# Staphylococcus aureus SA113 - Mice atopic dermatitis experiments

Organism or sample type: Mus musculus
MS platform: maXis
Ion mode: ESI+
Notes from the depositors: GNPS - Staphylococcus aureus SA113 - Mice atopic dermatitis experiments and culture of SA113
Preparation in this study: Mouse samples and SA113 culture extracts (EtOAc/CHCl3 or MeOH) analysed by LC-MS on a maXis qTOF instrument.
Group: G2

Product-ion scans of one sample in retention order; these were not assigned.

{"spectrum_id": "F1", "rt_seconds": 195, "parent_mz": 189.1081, "mz": [171.1012,125.0955,97.1006,172.1068,153.0910,107.0914,154.0967,143.1022,109.0646,160.0558], "intensity": [100,59,19,12,8,7,6,5,4,4]}

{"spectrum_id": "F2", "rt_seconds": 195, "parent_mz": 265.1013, "mz": [205.0856,173.0595,217.0875,206.0908,209.1160,190.0593,174.0617,235.0988,203.0721,223.0956], "intensity": [100,68,25,24,23,18,16,11,9,8]}

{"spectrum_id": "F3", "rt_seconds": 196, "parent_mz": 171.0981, "mz": [125.0954,97.1005,171.1004,107.0855,83.0838,135.0787,153.0929,126.0990,98.1036,143.1091], "intensity": [100,64,19,12,10,8,7,6,6,5]}

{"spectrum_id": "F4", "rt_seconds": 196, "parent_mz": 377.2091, "mz": [189.1115,171.1007,190.1154,125.0957,172.1030,97.1007], "intensity": [100,38,11,8,4,2]}

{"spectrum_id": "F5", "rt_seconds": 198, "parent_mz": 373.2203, "mz": [211.1662,193.1594,109.0995,212.1709,175.1438,135.1150,371.1714,123.0788,121.0953,133.0936], "intensity": [100,21,13,12,8,5,4,3,3,3]}

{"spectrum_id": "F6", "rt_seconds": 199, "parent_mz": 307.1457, "mz": [305.1366,107.0816,231.1041,304.1259,147.0857,189.0972,183.1120,185.1595,280.0811,289.1295], "intensity": [100,56,53,51,50,50,46,46,46,42]}

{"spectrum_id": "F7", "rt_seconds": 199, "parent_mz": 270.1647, "mz": [99.0419,252.1604,159.1184,177.1304,253.1473,253.0966,211.0975,254.1381,76.0371,223.1327], "intensity": [100,99,69,60,55,49,45,41,40,39]}

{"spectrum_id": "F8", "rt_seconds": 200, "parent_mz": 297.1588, "mz": [295.1594,279.1585,151.0748,263.1624,187.0998,281.1388,153.0912,109.1040,257.2515,95.0800], "intensity": [100,60,55,53,51,51,50,48,47,45]}

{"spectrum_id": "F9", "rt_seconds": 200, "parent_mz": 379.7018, "mz": [118.0841,217.1325,245.1236,171.1076,218.1380,344.1784,378.1030,229.1173,183.1096,143.1166], "intensity": [100,65,63,56,55,51,40,38,33,33]}

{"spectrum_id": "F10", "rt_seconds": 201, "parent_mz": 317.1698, "mz": [107.0493,281.1434,177.1108,147.0800,133.0611,108.0495,235.1811,299.1761,253.1901,165.1272], "intensity": [100,39,22,22,22,19,18,18,17,16]}

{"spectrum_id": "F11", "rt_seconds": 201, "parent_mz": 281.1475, "mz": [187.1138,107.0479,105.0682,145.0922,123.1011,221.1518,165.0858,279.1444,223.1408,219.1099], "intensity": [100,86,74,69,68,66,64,62,61,59]}

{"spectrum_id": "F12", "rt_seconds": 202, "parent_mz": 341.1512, "mz": [339.1776,181.0518,325.1595,325.1013,163.0761,181.0838,194.9784,277.0948,323.1869,111.0433], "intensity": [100,53,26,25,24,24,21,20,20,19]}

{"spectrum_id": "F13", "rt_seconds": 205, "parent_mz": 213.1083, "mz": [150.0630,167.0671,195.1052,194.1176,105.0393,149.0773,107.0392,155.0898,84.0858,106.0377], "intensity": [100,13,9,8,8,8,8,7,7,7]}

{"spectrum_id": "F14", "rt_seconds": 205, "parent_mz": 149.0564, "mz": [149.0591,105.0343,106.0327,132.0021], "intensity": [100,11,2,1]}

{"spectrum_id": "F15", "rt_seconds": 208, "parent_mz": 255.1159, "mz": [175.1143,253.0985,108.0907,152.1494,191.0554,111.0804,117.0898,99.0450,208.0662,127.0747], "intensity": [100,95,91,87,87,82,82,75,66,62]}

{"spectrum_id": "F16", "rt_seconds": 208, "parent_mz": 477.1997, "mz": [279.1357,297.1482,298.1523,280.1387,237.0887,211.0712,316.1630,199.0745,315.1561,223.0781], "intensity": [100,99,44,27,25,24,16,14,12,12]}

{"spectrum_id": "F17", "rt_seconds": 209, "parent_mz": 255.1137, "mz": [113.0964,117.0523,99.0434,237.2198,97.0627,239.0533,163.1319,199.2097,199.0941,180.1087], "intensity": [100,100,94,92,86,86,80,78,66,62]}

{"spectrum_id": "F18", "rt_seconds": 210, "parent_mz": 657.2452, "mz": [181.0502,343.1048,199.0591,182.0521,301.0950,325.0910,344.1010,279.1321,299.1408,415.2139], "intensity": [100,21,15,11,11,10,9,7,7,7]}

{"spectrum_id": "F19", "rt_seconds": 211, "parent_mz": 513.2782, "mz": [245.1130,199.1447,171.1488,267.1184,246.1158,455.2676,342.1759,373.1693,227.1025,511.2718], "intensity": [100,20,18,12,11,7,4,4,4,4]}

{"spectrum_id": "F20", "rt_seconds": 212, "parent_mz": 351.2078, "mz": [333.1978,349.1605,270.1141,137.0758,259.1714,313.2426,335.1852,279.0538,305.1788,133.1007], "intensity": [100,68,38,36,35,34,33,32,31,30]}

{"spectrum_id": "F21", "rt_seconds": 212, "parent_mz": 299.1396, "mz": [283.1555,265.1457,284.1548,223.1286,153.0585,181.0924,297.1270,157.1004,165.0869,241.0777], "intensity": [100,22,22,15,15,14,13,13,12,12]}

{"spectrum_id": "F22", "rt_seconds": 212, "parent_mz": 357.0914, "mz": [357.0930,246.1349,321.1525,355.1753,275.2049,123.0844,157.1255,267.1680,310.1192,199.1013], "intensity": [100,19,18,18,15,14,14,13,13,12]}

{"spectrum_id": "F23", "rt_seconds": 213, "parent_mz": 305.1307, "mz": [305.1333,167.0706,167.0495,125.0940,221.1898,225.1483,168.0654,189.1344,233.1222,288.2003], "intensity": [100,13,8,7,7,7,6,6,6,6]}

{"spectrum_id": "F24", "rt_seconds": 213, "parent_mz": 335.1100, "mz": [225.1114,253.0930,226.1194,271.1032,299.0893,189.0865,207.1004,317.1068,281.0835,333.1681], "intensity": [100,34,26,24,16,14,14,14,13,13]}

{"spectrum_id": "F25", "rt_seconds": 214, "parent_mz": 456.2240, "mz": [453.2822,104.1008,158.0623,184.0793,283.0533,454.2938,267.1267,254.1128,160.9907,454.2395], "intensity": [100,99,91,91,91,89,73,71,61,57]}

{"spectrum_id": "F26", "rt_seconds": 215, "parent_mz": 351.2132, "mz": [351.2143,349.1563,251.1167,333.1810,236.1003,109.1044,183.1116,94.0623,255.1899,191.0819], "intensity": [100,13,9,8,7,7,7,6,6,6]}

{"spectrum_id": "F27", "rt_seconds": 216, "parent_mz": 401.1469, "mz": [255.1156,305.1225,279.1075,167.0768,165.1296,335.1871,241.1323,264.7820,341.2086,386.1653], "intensity": [100,99,96,93,91,90,87,87,87,87]}

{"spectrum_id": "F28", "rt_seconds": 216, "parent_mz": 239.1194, "mz": [193.0814,221.1187,163.0697,105.0351,179.0694,220.1132,222.1504,135.0831,181.0875,161.0979], "intensity": [100,94,76,51,49,48,40,39,39,32]}

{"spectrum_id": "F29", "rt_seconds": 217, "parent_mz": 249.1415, "mz": [249.1449,123.0184,208.9917,170.9602,137.0612], "intensity": [100,4,3,3,2]}

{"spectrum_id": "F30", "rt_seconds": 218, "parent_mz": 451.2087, "mz": [217.1062,173.0814,433.2032,434.2029,235.1205,389.1808,261.1306,449.2176,249.1481,218.1120], "intensity": [100,63,32,18,12,10,8,7,6,6]}

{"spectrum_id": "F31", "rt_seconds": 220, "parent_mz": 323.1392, "mz": [149.0595,307.1988,165.0602,185.0922,321.1579,235.1271,179.1422,194.0868,283.0796,321.0851], "intensity": [100,87,76,75,68,67,65,61,58,58]}

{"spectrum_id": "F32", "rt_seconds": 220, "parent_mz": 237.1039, "mz": [177.0916,149.0658,193.0811,161.0961,208.1076,191.0699,151.1128,192.1408,234.0505,145.0365], "intensity": [100,50,46,44,40,35,34,34,23,16]}

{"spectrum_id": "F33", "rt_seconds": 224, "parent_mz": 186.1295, "mz": [163.1155,186.1322,167.1047,169.0811,164.1127,141.0912,109.0683,97.0300,102.0389,170.0703], "intensity": [100,94,31,27,21,19,15,14,14,13]}

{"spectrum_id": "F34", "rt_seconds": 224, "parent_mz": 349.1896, "mz": [347.1598,263.1396,319.1241,251.2071,97.0998,122.0236,260.1546,271.1532,208.9246,224.0502], "intensity": [100,89,76,74,68,59,57,57,56,56]}

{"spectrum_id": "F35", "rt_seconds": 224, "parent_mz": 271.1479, "mz": [271.1517,234.1624,151.1116,133.0994,171.1464,113.0548,109.0658,155.0293,171.0665,135.0838], "intensity": [100,21,18,13,12,11,11,11,11,10]}

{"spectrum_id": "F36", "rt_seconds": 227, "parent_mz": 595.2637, "mz": [307.1648,283.1686,308.1702,133.0453,284.1722,107.0482,361.1772,295.1041,380.1921,349.1741], "intensity": [100,87,46,30,30,24,24,21,19,19]}

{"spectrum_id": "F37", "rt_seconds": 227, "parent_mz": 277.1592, "mz": [259.1503,203.1265,213.1125,185.1173,167.1070,260.1547,277.1575,231.1265,204.1322,139.0721], "intensity": [100,57,33,29,28,20,15,12,12,11]}

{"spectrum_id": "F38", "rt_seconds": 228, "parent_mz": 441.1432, "mz": [441.1494,177.0490,266.1641,438.2484,439.2648,265.1510,439.2266,203.1379,338.1930,405.2038], "intensity": [100,37,36,28,28,27,25,23,22,22]}

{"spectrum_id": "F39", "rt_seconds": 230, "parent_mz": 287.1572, "mz": [227.1276,228.1267,232.1467,253.1290,285.2813,163.1037,189.1122,216.0394,243.1572,183.1137], "intensity": [100,19,14,13,11,11,10,10,10,10]}

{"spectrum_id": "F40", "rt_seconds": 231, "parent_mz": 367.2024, "mz": [195.0975,365.1907,196.1020,133.1011,95.0839,365.1230,333.2091,99.0457,293.2159,263.1216], "intensity": [100,26,20,17,14,12,11,10,10,9]}

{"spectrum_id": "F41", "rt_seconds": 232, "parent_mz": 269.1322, "mz": [269.1358,114.9858,97.0672,233.1588,175.0985,179.1033,193.1626,224.0656,209.1336,180.0822], "intensity": [100,8,8,7,7,7,7,6,6,6]}

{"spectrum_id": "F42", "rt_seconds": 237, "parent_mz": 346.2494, "mz": [311.2248,193.1608,97.0630,312.2279,276.1997,211.1721,299.1250,177.1256,235.1647,91.0569], "intensity": [100,26,25,25,24,21,18,18,17,16]}

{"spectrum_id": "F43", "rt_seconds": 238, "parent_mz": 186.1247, "mz": [163.1135,139.0753,111.0818,181.1270,140.0775,83.0807,125.0670,167.1110,151.0735,97.0684], "intensity": [100,63,62,19,19,14,14,14,13,12]}

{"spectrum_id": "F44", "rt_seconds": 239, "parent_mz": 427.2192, "mz": [225.1090,226.1132,165.0867,425.2263,425.2677,123.0796,407.2157,285.1224,169.1306,184.1403], "intensity": [100,25,6,5,5,4,4,3,3,3]}

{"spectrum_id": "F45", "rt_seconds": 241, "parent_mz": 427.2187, "mz": [225.1091,425.2144,226.1142,223.0980,392.2131,267.1544,113.0604,182.0890,181.0862,161.0956], "intensity": [100,28,15,10,10,9,8,8,8,7]}

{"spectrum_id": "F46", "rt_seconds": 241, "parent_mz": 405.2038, "mz": [387.2024,231.1156,227.1239,217.1085,388.2026,213.1126,385.2256,228.1294,386.2510,213.0857], "intensity": [100,63,59,58,47,44,38,31,20,19]}

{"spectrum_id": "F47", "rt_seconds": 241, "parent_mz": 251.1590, "mz": [251.1612,169.1230,215.1413,215.1917,233.0795,113.0641,233.1526,167.1059,247.0885,199.0608], "intensity": [100,15,10,9,7,7,7,6,5,5]}

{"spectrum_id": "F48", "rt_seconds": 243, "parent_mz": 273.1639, "mz": [189.1122,217.1437,97.0989,135.0829,125.0961,218.1482,245.1481,171.1039,83.0458,215.1289], "intensity": [100,72,61,53,47,39,33,30,26,25]}

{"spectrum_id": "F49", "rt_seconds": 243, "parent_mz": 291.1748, "mz": [273.1770,217.1605,274.1763,227.1311,153.1019,171.1023,97.1069,131.0942,245.1273,209.1233], "intensity": [100,37,19,18,16,14,13,8,8,8]}

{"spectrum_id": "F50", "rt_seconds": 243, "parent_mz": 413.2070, "mz": [413.2107,211.0869,395.2409,411.1850,283.1143,245.1359,396.2719,377.2447,393.2283,245.1776], "intensity": [100,13,10,10,10,9,8,7,7,6]}

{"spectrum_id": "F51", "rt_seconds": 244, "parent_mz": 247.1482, "mz": [173.1176,155.1049,201.1508,247.1506,201.1116,202.1521,109.0975,174.1187,213.1483,231.0978], "intensity": [100,72,61,55,36,23,19,16,11,9]}

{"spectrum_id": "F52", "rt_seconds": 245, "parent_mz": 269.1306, "mz": [137.0598,177.0969,123.1164,250.1549,123.0792,99.0408,127.0710,213.0920,220.0670,263.0741], "intensity": [100,100,90,89,86,78,78,75,71,71]}

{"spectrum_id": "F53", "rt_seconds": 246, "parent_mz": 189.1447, "mz": [143.1064,125.0947,97.0998,171.1411,144.1055,126.1036,107.0847,172.1397,109.1015,129.0918], "intensity": [100,93,54,47,24,22,12,12,10,9]}

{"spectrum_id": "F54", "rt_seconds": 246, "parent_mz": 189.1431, "mz": [143.1055,125.0966,189.1469,144.1129,171.1379,97.0975,98.1092,126.0935,97.0805,171.1144], "intensity": [100,57,43,23,19,19,12,11,9,8]}

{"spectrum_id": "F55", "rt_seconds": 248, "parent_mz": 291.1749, "mz": [273.1695,217.1440,227.1272,245.1383,125.0974,274.1738,97.1016,199.1327,189.1112,218.1481], "intensity": [100,43,22,16,12,12,10,8,7,7]}

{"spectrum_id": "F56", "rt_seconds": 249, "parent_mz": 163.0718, "mz": [163.0746,105.0345], "intensity": [100,67]}

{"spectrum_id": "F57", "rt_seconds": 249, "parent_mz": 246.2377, "mz": [173.1125,227.1257,229.1485,88.0770,125.0992,227.1600,231.0483,169.1320,165.1302,187.1439], "intensity": [100,95,55,54,50,50,46,45,40,34]}

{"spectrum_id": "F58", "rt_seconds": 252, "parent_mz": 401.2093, "mz": [401.2140,171.0949,363.2367,213.1174,316.0599,383.2023,399.1722,167.1110,365.2292,111.0778], "intensity": [100,19,17,16,13,13,12,11,11,11]}

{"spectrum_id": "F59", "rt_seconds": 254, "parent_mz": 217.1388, "mz": [99.0800,171.1385,171.1009,217.1405,172.1371,100.0839,127.1100,143.1071,100.0459,157.0901], "intensity": [100,44,32,11,10,9,9,8,6,6]}

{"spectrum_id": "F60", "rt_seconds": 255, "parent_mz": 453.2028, "mz": [453.2084,239.1234,451.2600,193.0834,434.2621,209.0768,309.1642,109.0673,433.2007,435.2244], "intensity": [100,33,25,4,4,4,3,3,3,3]}

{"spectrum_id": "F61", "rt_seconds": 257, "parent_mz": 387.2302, "mz": [387.2325,189.1129,171.0987,225.1198,369.1929,257.0964,217.0464,198.0499,315.1068,115.1114], "intensity": [100,32,20,19,17,15,14,14,14,14]}

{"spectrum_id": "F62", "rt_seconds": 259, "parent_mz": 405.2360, "mz": [387.2375,245.1384,217.1433,369.2260,227.1288,388.2431,171.1013,189.1123,125.0958,97.1009], "intensity": [100,33,22,21,19,16,13,9,5,5]}

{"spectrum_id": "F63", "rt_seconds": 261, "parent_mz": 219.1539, "mz": [127.1102,201.1479,202.1497,201.1190,98.1044,93.0691,137.0591,179.1013,183.0871,165.0533], "intensity": [100,78,20,17,13,13,10,10,10,9]}

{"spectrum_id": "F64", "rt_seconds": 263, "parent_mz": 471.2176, "mz": [273.0990,291.1113,255.0959,209.0458,292.1195,255.1594,227.0588,95.0878,274.1081,239.1171], "intensity": [100,92,58,52,37,34,26,24,24,24]}

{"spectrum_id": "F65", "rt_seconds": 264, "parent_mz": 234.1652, "mz": [217.1428,218.1455,199.1345,125.0936,227.0566,171.1247,135.0776,154.0917,172.1078,189.1136], "intensity": [100,19,16,5,5,4,4,3,3,3]}

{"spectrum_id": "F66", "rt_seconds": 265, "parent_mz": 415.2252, "mz": [415.2314,227.1253,189.1114,125.0948,97.1003,171.1041,172.1055,397.2139,213.1122,245.1388], "intensity": [100,25,19,16,12,8,6,4,4,4]}

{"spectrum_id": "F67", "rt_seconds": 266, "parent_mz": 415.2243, "mz": [227.1319,125.0974,189.1095,97.1019,397.2326,171.0954,228.1360,413.2241,143.1071,263.1362], "intensity": [100,79,72,68,54,44,41,41,36,28]}

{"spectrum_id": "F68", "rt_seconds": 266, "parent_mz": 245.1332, "mz": [189.1136,190.1143,125.0983,119.0855,171.0904,227.1328,225.1492,131.0850,228.1355,97.0586], "intensity": [100,96,78,76,46,46,40,37,36,35]}

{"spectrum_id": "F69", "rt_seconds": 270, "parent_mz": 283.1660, "mz": [107.0493,283.1687,264.1704,195.0843,189.1262,219.1346,112.0758,265.1415,265.1785,121.0677], "intensity": [100,91,16,15,14,14,14,13,13,11]}

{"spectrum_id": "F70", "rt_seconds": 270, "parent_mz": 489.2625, "mz": [227.1275,245.1391,471.2557,301.1650,283.1544,453.2534,472.2731,228.1321,171.1012,181.1181], "intensity": [100,83,79,52,37,34,25,22,21,20]}

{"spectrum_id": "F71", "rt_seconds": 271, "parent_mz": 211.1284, "mz": [211.1322,195.1389,134.0347,175.1090,193.1222,130.9983,153.0892,137.0568,177.1299,173.1192], "intensity": [100,19,15,15,10,10,10,9,7,5]}

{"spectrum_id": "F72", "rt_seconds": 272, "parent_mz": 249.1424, "mz": [249.1437,91.0577,186.1166,231.1705,175.1156,125.0601,143.1064,190.1106,203.1376,235.1153], "intensity": [100,19,13,12,11,10,10,9,5,4]}

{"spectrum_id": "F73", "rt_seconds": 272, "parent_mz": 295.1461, "mz": [107.0488,277.2137,293.1657,293.2155,111.0402,277.1681,127.0784,119.0791,120.0825,187.1096], "intensity": [100,29,29,14,12,12,12,11,10,9]}

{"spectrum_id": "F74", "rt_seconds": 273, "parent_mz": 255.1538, "mz": [255.1508,195.1362,227.1216,191.1064,136.1163,181.1213,253.1852,209.1168,253.1373,239.1268], "intensity": [100,83,73,57,36,35,27,24,16,15]}

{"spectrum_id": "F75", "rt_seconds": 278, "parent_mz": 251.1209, "mz": [251.1232,111.0063,177.1339,217.1749,161.0933,175.1487,138.0606,171.1400,249.1429,214.1236], "intensity": [100,9,8,8,7,7,6,6,6,6]}

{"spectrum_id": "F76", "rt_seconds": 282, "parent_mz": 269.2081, "mz": [251.2017,247.1424,209.1188,181.1662,108.0903,267.1470,167.1030,234.1216,97.0694,181.1536], "intensity": [100,23,20,20,17,17,16,16,16,16]}

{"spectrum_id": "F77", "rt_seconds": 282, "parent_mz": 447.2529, "mz": [429.2519,241.1413,430.2496,245.1373,171.1029,242.1455,411.2357,259.1581,445.2281,109.0614], "intensity": [100,80,28,22,21,20,19,19,18,12]}

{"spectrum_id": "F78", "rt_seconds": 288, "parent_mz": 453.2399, "mz": [453.2409,225.1182,253.1503,451.2653,159.1066,209.1112,243.1566,259.1664,215.1326,231.1133], "intensity": [100,13,12,12,10,10,9,9,8,8]}

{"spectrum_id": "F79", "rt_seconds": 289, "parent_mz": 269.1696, "mz": [269.1722,223.1284,224.1310,253.1438,247.0418,169.1188,233.1874,225.1552,165.0761,251.1881], "intensity": [100,28,6,5,4,4,4,4,4,4]}

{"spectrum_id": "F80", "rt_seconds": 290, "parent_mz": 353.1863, "mz": [351.2151,167.1074,179.0980,184.0700,243.0969,321.1736,159.1182,225.0781,331.2849,235.1573], "intensity": [100,28,26,25,22,22,22,22,21,21]}

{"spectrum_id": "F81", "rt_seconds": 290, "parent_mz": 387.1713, "mz": [105.0699,121.0649,181.1246,267.1277,147.0745,191.1077,139.1113,113.0917,83.0521,253.1418], "intensity": [100,19,8,7,7,7,6,6,6,6]}

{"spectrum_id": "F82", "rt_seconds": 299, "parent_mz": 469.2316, "mz": [467.2247,267.1137,225.1056,281.1402,239.0856,466.2882,167.1035,246.1320,407.2373,404.2578], "intensity": [100,76,29,29,27,26,25,25,25,25]}

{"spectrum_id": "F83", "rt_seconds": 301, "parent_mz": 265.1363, "mz": [265.1390,249.1475,137.0669,99.0440,245.0781,247.1584,247.1813,190.0675,145.0708], "intensity": [100,17,12,12,12,12,11,11,4]}

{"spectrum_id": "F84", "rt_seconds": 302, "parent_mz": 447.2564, "mz": [231.1215,429.2499,213.1084,273.1703,227.1273,245.1384,430.2531,447.2614,383.2050,125.0910], "intensity": [100,72,65,56,41,32,13,13,12,11]}

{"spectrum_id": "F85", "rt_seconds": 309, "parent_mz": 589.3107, "mz": [401.2153,571.3105,415.2321,227.1270,383.2079,553.3050,213.1136,397.2294,572.3176,402.2209], "intensity": [100,86,66,60,60,49,33,31,28,25]}

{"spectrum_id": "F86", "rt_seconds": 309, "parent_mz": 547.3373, "mz": [387.2354,359.2438,529.3436,125.0940,530.3398,217.1462,369.2316,545.2804,293.1763,370.2402], "intensity": [100,59,38,33,26,25,24,21,18,17]}

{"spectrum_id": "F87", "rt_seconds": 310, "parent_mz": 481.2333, "mz": [481.2385,479.2616,253.1404,281.1731,267.1243,165.0486,293.2236,376.2051,479.3266,479.2114], "intensity": [100,11,7,6,6,6,5,5,5,5]}

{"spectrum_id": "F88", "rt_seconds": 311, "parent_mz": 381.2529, "mz": [381.2583,379.1736,107.0413,379.2252,379.2012,333.1740,352.9599,258.1212,205.1444,361.2019], "intensity": [100,9,9,9,8,5,5,5,5,5]}

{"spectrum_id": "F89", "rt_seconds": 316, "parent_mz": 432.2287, "mz": [119.0848,415.2158,416.2193,281.1269,217.1403,135.0823,282.1343,243.1084,105.0683,193.1664], "intensity": [100,97,37,26,24,24,22,20,19,17]}

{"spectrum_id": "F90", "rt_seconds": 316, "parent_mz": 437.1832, "mz": [435.2780,435.2286,256.1951,261.1402,166.0951,246.2156,252.9863,101.0561,145.1045,379.2126], "intensity": [100,86,27,26,24,24,23,22,21,20]}

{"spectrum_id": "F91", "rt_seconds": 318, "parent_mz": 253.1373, "mz": [253.1383,237.1719,95.0423,209.1177,165.0499,193.0803,123.0434,107.0875,189.1668,171.1346], "intensity": [100,15,15,12,12,11,10,9,7,3]}

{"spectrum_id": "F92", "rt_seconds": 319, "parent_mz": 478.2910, "mz": [227.1293,443.2672,273.1712,245.1402,461.2719,217.1421,444.2733,228.1262,189.1136,157.0888], "intensity": [100,85,56,27,25,23,19,16,12,11]}

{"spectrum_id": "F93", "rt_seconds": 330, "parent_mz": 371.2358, "mz": [371.2382,149.0630,369.2138,105.0245,369.2474,83.0861,335.2292,179.1093,369.2938,99.0484], "intensity": [100,34,33,28,24,23,23,20,20,20]}

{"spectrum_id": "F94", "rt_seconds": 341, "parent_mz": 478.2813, "mz": [337.2746,460.2791,443.2688,338.2910,425.3090,461.2846,339.2698,219.1761,267.1616,97.0944], "intensity": [100,57,40,39,37,29,25,25,25,22]}

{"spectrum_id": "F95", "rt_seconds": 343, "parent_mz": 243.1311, "mz": [243.1322,217.1477,152.1120,207.1230,125.0919,169.0882,225.1736,201.1908,226.1739,99.0610], "intensity": [100,14,13,11,11,8,8,8,8,7]}

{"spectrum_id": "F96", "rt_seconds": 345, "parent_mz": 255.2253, "mz": [237.2217,219.2097,255.2278,159.1247,157.1188,99.0396,137.0931,121.1016,139.1447,179.1085], "intensity": [100,46,20,20,18,18,15,14,13,13]}

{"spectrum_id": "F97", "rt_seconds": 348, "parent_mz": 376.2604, "mz": [217.1437,359.2391,136.0903,342.2643,95.0887,125.1363,99.0370,317.1732,360.2407,199.1282], "intensity": [100,51,17,16,15,15,15,15,14,13]}

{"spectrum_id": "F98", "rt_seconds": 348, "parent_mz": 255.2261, "mz": [237.2208,163.1464,219.2118,255.2252,81.0699,238.2236,195.1726,97.1015,143.0972,99.0429], "intensity": [100,67,48,34,33,31,25,23,21,19]}

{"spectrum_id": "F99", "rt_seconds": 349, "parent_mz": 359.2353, "mz": [217.1443,359.2401,189.1123,125.0966,199.1350,171.1386,341.2788,313.2078,278.2188,125.1304], "intensity": [100,42,19,18,12,10,8,7,7,6]}

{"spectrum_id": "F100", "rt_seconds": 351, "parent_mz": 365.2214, "mz": [365.2269,363.2498,275.2062,160.1250,230.2073,163.0786,284.1773,189.1103,347.2710,177.1275], "intensity": [100,18,8,6,6,5,5,4,4,4]}

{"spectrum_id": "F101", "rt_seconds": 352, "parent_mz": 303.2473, "mz": [221.1894,239.1998,240.2012,203.1733,211.2016,267.2320,133.0977,123.1138,222.1947,204.1803], "intensity": [100,94,43,42,39,32,29,27,22,21]}

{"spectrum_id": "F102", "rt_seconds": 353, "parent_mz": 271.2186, "mz": [95.0823,135.1196,223.1913,129.0757,225.2249,125.0959,179.1465,214.1270,207.1866,235.2060], "intensity": [100,49,47,43,42,39,38,37,33,32]}

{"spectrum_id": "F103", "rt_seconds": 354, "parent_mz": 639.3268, "mz": [639.3341,325.2401,451.2397,423.1979,239.1334,637.3405,465.2391,337.1117,211.0926,259.1716], "intensity": [100,10,8,8,6,6,5,5,5,4]}

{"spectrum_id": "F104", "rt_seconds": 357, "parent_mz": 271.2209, "mz": [225.2241,213.1333,179.1467,172.9243,255.1970,85.0664,211.0863,127.1203,81.0692,236.2109], "intensity": [100,97,84,75,72,67,67,65,63,61]}

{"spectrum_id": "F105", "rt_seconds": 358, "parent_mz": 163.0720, "mz": [163.0735,105.0343,106.0381,77.0408,140.9179,111.1192,159.1837], "intensity": [100,30,11,4,4,3,3]}

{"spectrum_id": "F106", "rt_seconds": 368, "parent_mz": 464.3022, "mz": [292.2981,310.3132,142.0305,447.3194,293.2992,303.1779,273.1360,264.1519,366.2016,247.1425], "intensity": [100,32,28,26,25,24,23,22,21,21]}

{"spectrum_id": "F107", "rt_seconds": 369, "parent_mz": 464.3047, "mz": [464.3080,446.2904,292.3075,253.1403,310.3105,159.1078,355.2473,95.0842,345.1696,105.0686], "intensity": [100,30,27,25,20,19,18,17,17,15]}

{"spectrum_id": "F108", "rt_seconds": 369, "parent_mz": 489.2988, "mz": [273.1685,227.1264,471.2988,217.1435,125.0948,274.1738,472.2784,199.1304,171.0978,189.1130], "intensity": [100,41,29,26,25,18,16,15,14,14]}

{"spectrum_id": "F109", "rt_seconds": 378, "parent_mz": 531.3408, "mz": [227.1257,513.3441,528.3311,529.2609,371.2496,529.3166,85.0990,125.0997,327.2079,189.0366], "intensity": [100,90,70,60,50,49,49,49,47,47]}

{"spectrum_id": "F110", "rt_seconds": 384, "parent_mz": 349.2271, "mz": [305.1770,276.1841,257.1478,219.1301,295.1982,305.1354,333.2805,210.0909,303.2105,237.1046], "intensity": [100,50,42,40,38,38,37,34,33,30]}

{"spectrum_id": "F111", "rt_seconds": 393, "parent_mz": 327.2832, "mz": [299.2552,281.2417,263.2389,183.1408,195.1645,167.1399,245.2129,193.1632,263.2069,300.2583], "intensity": [100,54,46,19,18,17,16,15,15,14]}

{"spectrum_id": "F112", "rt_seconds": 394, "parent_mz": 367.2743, "mz": [365.2655,365.1262,365.1646,233.0889,125.1294,232.2150,123.1069,321.1063,225.1082,192.1124], "intensity": [100,23,16,15,13,12,12,12,12,11]}

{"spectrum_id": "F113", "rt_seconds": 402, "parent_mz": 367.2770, "mz": [365.2652,365.2229,237.0444,365.1495,365.1263,197.0874,277.1741,275.2027,249.1128,293.1795], "intensity": [100,22,18,17,15,14,13,12,11,11]}

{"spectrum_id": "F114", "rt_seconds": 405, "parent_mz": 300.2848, "mz": [281.2453,284.2722,282.2809,157.9639,222.2382,282.2419,123.1087,264.2438,263.2261,178.1292], "intensity": [100,72,50,45,45,44,43,41,40,39]}

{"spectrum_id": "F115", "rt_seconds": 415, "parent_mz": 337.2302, "mz": [291.1945,193.1227,337.2352,194.1244,207.1376,165.0900,179.1054,292.1974,193.0770,335.2206], "intensity": [100,73,45,33,21,15,15,15,13,12]}

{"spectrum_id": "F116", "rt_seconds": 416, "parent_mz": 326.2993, "mz": [326.3011,95.0848,307.2603,295.1542,101.0576,157.0881,308.2664,218.1918,229.1644,244.2154], "intensity": [100,19,10,7,7,6,6,5,5,5]}

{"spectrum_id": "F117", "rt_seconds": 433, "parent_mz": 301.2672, "mz": [283.2584,284.2740,237.2136,111.0802,213.0613,258.2431,101.0644,218.1967,93.0729,109.0998], "intensity": [100,58,41,26,22,21,19,19,19,18]}

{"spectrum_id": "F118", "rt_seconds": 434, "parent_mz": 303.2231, "mz": [303.2271,125.0599,283.2618,108.0856,95.0831,219.2009,221.1532,245.1116,301.2048,147.0990], "intensity": [100,29,25,23,21,21,20,18,17,17]}
